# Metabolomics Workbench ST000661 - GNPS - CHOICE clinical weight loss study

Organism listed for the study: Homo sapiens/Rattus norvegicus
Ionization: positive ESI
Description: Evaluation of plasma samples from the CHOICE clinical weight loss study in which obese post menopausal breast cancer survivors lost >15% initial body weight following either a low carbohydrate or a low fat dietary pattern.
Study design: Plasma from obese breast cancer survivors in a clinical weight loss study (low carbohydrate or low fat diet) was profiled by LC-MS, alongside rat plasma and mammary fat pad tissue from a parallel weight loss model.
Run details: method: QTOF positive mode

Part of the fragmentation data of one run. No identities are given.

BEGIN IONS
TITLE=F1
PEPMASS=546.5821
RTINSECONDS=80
184.073 999
528.335 586
185.077 425
186.078 262
104.108 251
125.000 101
105.111 94
86.099 61
544.616 60
END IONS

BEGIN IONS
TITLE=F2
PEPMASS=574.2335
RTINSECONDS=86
574.234 999
368.066 259
176.011 144
204.042 128
274.084 26
353.185 26
222.052 25
184.074 25
135.021 24
83.052 16
304.095 15
322.106 15
165.031 12
211.055 12
323.177 11
267.115 11
204.066 11
END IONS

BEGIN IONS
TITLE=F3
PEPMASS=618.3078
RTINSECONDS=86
618.311 999
558.287 184
502.258 75
104.108 61
319.192 49
559.172 35
455.184 34
499.218 32
487.167 25
443.188 22
616.347 19
162.945 16
END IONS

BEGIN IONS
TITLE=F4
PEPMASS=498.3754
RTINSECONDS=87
184.074 999
185.077 504
186.078 358
480.336 91
125.000 49
END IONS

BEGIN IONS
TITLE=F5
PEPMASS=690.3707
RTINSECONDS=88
496.341 999
184.074 381
690.370 208
630.198 59
478.330 49
END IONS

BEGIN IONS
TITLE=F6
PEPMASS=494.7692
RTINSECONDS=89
300.289 999
184.073 186
END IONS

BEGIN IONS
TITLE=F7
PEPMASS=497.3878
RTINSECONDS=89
184.074 999
185.077 321
479.334 91
125.000 51
END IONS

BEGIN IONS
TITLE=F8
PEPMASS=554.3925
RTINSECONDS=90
496.340 999
184.073 366
554.394 106
478.328 48
END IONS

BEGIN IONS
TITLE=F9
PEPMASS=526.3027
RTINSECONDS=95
184.074 999
526.305 403
125.000 341
104.108 204
166.062 192
313.270 149
478.323 106
239.242 55
508.308 50
203.010 48
86.097 40
END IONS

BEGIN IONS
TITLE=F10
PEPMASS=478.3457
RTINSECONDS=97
436.173 999
229.002 677
419.255 669
425.340 463
183.043 316
125.000 211
435.164 207
163.016 195
86.097 185
380.120 183
476.825 137
407.331 126
147.020 120
230.000 103
165.034 101
184.042 78
159.025 66
184.074 57
END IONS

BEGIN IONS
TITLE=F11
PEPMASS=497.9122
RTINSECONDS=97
184.073 999
479.332 408
185.077 268
104.108 165
125.001 123
86.098 64
314.279 51
105.112 47
END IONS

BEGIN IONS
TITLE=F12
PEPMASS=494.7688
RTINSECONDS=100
184.074 999
478.329 828
431.194 689
464.268 615
432.199 507
473.280 496
435.166 476
229.004 432
300.293 332
449.197 308
464.288 246
192.959 231
432.178 172
104.110 169
463.769 134
449.184 132
313.277 73
136.937 73
END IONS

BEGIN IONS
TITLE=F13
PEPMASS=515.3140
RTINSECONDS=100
515.315 999
478.330 170
104.108 125
485.779 71
431.188 52
313.275 39
478.263 37
162.947 29
475.213 23
419.187 20
240.100 17
184.073 15
316.953 14
86.098 13
419.262 13
476.771 10
449.201 8
163.015 8
END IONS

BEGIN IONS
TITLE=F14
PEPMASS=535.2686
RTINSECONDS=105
535.270 999
59.064 440
435.169 22
477.220 21
533.591 18
END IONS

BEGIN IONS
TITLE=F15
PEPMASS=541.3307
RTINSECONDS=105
541.332 999
504.347 151
104.108 86
457.202 47
511.794 40
321.212 36
339.290 25
500.200 23
504.274 20
501.226 20
445.203 19
184.074 19
240.100 18
162.947 16
458.157 13
475.216 12
441.208 9
511.824 9
END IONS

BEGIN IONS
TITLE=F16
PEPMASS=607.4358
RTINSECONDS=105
607.445 999
184.074 181
86.099 150
549.372 101
547.301 101
104.109 77
577.328 62
536.381 49
165.094 44
185.077 35
506.364 25
577.356 18
195.037 16
566.167 15
125.005 8
431.221 8
105.115 8
END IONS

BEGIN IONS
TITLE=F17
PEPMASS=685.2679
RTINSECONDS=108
195.037 999
685.268 464
116.969 68
184.072 55
END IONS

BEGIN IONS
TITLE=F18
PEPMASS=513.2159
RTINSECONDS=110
457.151 999
513.220 781
250.986 125
319.196 96
232.981 61
END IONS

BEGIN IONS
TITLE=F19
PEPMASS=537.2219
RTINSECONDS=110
537.224 999
343.196 472
477.181 133
232.986 107
319.189 30
148.890 29
186.081 27
END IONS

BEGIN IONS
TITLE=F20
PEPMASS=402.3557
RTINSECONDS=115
402.357 999
283.264 912
320.197 232
338.209 51
319.191 49
END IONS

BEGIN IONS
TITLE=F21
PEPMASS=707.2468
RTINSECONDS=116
707.252 999
457.153 919
513.218 492
427.014 395
217.018 54
445.020 39
END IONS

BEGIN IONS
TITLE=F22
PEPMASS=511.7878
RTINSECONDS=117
184.074 999
493.348 523
185.078 259
104.108 251
125.000 90
328.296 66
86.099 59
509.744 58
105.112 55
END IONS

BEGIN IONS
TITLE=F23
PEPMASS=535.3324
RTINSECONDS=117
535.336 999
476.271 180
104.107 163
505.795 92
504.349 65
492.341 40
475.264 30
477.183 20
457.219 19
162.946 17
327.288 16
321.204 16
316.953 16
475.278 15
184.080 12
END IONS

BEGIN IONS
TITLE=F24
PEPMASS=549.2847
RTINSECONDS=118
184.073 999
59.064 693
531.367 472
490.244 456
104.108 287
185.077 184
489.234 153
493.282 106
125.000 85
105.113 82
435.171 82
547.637 61
166.066 55
86.099 51
366.307 45
472.293 45
END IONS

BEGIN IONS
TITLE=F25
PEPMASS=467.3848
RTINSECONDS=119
467.384 999
59.064 549
195.037 81
END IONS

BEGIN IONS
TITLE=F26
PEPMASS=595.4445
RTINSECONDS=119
595.444 999
184.074 410
535.202 248
401.191 163
86.098 147
185.078 64
536.290 49
185.093 29
535.275 25
479.293 23
198.086 22
END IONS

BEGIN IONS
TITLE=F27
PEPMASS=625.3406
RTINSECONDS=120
431.314 999
625.342 941
217.019 463
237.083 130
104.108 82
431.117 66
528.344 48
END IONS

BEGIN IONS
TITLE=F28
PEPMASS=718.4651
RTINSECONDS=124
718.470 999
184.073 245
524.371 89
658.216 64
659.342 21
535.370 18
716.213 14
617.182 11
END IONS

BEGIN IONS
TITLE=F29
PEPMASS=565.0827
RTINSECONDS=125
371.055 999
195.036 230
329.008 129
565.086 75
310.998 43
END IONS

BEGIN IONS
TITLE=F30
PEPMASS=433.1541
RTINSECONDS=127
433.155 999
377.095 275
321.030 106
147.117 84
244.998 76
279.114 58
215.143 30
195.035 26
147.022 26
223.050 26
205.042 23
151.014 17
83.051 16
254.981 13
END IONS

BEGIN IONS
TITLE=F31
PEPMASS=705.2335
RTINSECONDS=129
705.226 999
645.326 994
511.198 579
217.015 373
455.142 341
542.221 279
511.358 218
511.384 188
510.373 188
541.233 163
602.237 98
184.072 81
493.339 67
702.978 53
687.324 52
644.332 51
END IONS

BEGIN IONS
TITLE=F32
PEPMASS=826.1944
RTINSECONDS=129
826.203 999
632.170 901
616.179 151
546.348 136
614.162 76
808.180 47
530.371 44
487.282 44
END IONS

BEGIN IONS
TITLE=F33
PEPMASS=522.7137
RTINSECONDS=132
184.073 999
504.343 390
104.108 346
328.320 207
520.706 100
339.290 65
504.358 59
END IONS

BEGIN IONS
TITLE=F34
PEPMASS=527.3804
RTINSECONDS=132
527.382 999
184.073 391
186.078 258
185.076 251
187.081 60
509.369 44
125.001 23
457.150 18
86.098 16
END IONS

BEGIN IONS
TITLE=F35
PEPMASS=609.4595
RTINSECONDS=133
609.465 999
86.097 178
489.226 150
184.075 95
538.395 94
415.214 75
198.089 41
549.252 41
421.276 24
546.360 22
232.983 22
493.310 17
71.074 11
387.120 11
185.081 8
END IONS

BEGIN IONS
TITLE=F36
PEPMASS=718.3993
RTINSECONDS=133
524.373 999
184.073 293
718.402 186
END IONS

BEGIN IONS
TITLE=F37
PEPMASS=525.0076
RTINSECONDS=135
184.073 999
506.364 126
125.000 68
END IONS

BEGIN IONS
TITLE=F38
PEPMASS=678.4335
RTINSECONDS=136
678.437 999
618.186 615
184.072 239
617.182 76
559.159 55
558.179 34
524.370 30
END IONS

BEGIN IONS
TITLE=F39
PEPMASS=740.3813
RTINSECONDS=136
546.356 999
487.283 203
740.385 144
END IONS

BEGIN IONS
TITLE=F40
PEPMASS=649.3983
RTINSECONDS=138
631.148 999
184.091 194
393.260 189
184.070 65
END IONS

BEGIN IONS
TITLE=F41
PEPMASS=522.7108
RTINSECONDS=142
184.074 999
104.110 374
506.361 362
504.352 143
447.286 142
258.108 126
328.318 108
341.307 83
125.000 63
86.098 62
END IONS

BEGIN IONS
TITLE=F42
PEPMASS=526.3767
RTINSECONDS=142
526.379 999
184.074 258
508.368 148
185.077 123
186.079 85
104.109 73
105.112 26
125.001 19
524.717 18
86.098 17
343.314 14
END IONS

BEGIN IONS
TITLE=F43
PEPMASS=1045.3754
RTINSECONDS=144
1041.909 999
END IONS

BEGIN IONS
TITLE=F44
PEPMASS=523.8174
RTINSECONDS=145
506.363 999
184.074 928
104.108 183
341.307 105
258.112 75
125.001 56
447.287 51
END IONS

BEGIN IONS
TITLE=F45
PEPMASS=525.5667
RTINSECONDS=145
184.074 999
507.365 936
185.076 521
104.109 332
342.309 140
105.112 138
523.715 132
125.001 131
86.099 78
448.292 62
258.110 61
166.063 50
END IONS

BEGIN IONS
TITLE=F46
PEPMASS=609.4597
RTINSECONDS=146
609.460 999
86.098 207
538.388 81
184.072 39
198.090 10
185.076 9
71.076 9
END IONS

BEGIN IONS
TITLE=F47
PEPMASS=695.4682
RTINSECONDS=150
554.341 999
695.469 689
580.536 594
104.110 218
413.040 110
637.431 103
635.202 103
635.320 103
605.197 100
506.304 92
END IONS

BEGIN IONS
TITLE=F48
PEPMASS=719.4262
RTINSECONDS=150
525.376 999
524.372 279
507.366 77
184.073 77
END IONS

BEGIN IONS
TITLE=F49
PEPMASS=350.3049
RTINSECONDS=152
350.306 999
309.214 286
333.278 125
266.162 98
116.969 19
END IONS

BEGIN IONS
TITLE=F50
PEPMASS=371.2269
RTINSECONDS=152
371.227 999
195.036 474
116.968 213
329.010 135
252.955 53
310.998 52
355.068 51
268.951 46
353.046 44
293.004 35
184.852 32
110.976 28
195.065 28
259.187 22
134.978 20
210.910 20
END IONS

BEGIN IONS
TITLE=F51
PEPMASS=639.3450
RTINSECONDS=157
583.251 999
527.187 250
582.248 225
526.185 118
338.030 52
394.092 50
337.025 48
395.091 46
END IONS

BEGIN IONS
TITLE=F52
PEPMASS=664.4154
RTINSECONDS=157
664.419 999
184.073 270
527.187 37
582.250 35
583.257 34
338.030 22
394.088 22
470.114 13
344.315 13
185.080 11
END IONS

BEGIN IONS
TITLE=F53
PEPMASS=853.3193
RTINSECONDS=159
853.319 999
659.286 663
217.018 320
END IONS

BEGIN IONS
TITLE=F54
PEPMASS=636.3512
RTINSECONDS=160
636.360 999
581.242 186
576.336 128
184.072 95
618.012 76
520.311 65
441.992 47
517.264 47
104.108 29
236.984 25
621.278 20
500.158 18
461.222 18
162.950 16
525.191 14
525.169 9
473.224 9
END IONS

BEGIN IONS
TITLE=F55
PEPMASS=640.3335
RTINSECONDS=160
584.252 999
528.190 331
583.253 326
527.185 160
340.031 67
395.093 65
472.121 63
471.128 50
396.095 49
337.038 47
END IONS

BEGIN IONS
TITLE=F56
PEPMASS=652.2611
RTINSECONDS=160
184.076 999
635.321 119
616.180 78
590.157 76
528.194 72
END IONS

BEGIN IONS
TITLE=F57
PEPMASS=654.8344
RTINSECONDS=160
637.308 999
581.246 460
638.311 294
525.182 118
582.248 87
337.025 45
END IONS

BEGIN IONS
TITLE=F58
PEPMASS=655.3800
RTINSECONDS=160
638.311 999
582.248 374
526.186 88
581.244 74
END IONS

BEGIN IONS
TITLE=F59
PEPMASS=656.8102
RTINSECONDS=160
637.308 999
639.314 996
582.247 615
581.244 390
583.247 329
526.182 207
656.812 206
525.179 190
638.307 137
654.327 120
527.190 117
338.028 63
393.085 62
526.205 56
640.337 42
END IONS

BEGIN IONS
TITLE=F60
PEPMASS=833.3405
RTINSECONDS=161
833.345 999
195.036 912
196.040 271
639.162 92
197.044 64
116.968 53
802.918 44
773.209 38
END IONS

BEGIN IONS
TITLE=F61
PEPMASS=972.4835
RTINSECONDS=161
637.306 999
972.483 317
654.335 251
581.245 120
END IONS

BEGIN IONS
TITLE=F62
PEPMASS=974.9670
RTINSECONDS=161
637.306 999
974.968 946
659.287 597
654.338 226
581.244 168
644.318 47
END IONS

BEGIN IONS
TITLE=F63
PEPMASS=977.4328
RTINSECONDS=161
659.286 999
977.442 853
659.323 255
END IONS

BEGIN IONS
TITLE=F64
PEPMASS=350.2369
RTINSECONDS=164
309.210 999
308.169 184
350.233 56
END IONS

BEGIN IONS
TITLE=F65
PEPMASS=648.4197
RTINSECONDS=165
648.424 999
619.165 322
184.076 286
619.207 38
586.158 28
104.111 16
END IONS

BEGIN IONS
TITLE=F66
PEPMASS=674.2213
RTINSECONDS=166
616.179 999
614.183 388
557.167 53
END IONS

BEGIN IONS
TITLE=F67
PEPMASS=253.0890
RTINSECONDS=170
195.036 999
116.969 818
59.064 453
253.090 102
134.978 61
114.952 47
152.989 45
END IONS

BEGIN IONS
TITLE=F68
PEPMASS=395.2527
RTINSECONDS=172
395.253 999
201.043 637
321.208 533
140.985 123
195.033 105
232.983 88
149.022 44
219.056 43
294.038 37
98.937 36
97.939 36
150.029 36
233.984 33
232.997 33
211.109 32
196.041 30
378.289 28
335.070 27
END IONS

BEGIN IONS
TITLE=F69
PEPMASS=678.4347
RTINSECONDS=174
618.184 999
678.438 610
184.073 184
617.186 149
616.189 57
END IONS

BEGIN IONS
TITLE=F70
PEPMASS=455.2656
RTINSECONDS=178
321.210 999
455.268 648
261.117 404
395.253 178
335.228 52
END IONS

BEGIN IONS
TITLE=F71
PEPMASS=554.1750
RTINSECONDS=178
371.101 999
355.072 813
267.002 275
281.050 227
223.062 215
554.175 166
207.033 157
371.128 140
297.085 114
445.119 85
537.156 59
503.106 52
73.052 44
341.016 41
END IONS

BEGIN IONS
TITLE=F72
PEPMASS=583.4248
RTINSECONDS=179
195.036 999
371.054 861
389.064 477
565.087 199
116.969 108
329.008 49
134.981 41
END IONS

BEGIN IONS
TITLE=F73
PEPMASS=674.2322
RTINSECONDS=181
616.177 999
614.182 410
674.230 221
441.986 66
557.168 50
END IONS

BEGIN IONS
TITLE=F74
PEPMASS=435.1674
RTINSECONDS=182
195.038 999
229.003 960
374.994 448
183.044 371
116.969 334
314.982 319
379.103 284
374.948 249
165.032 220
98.981 213
391.007 169
END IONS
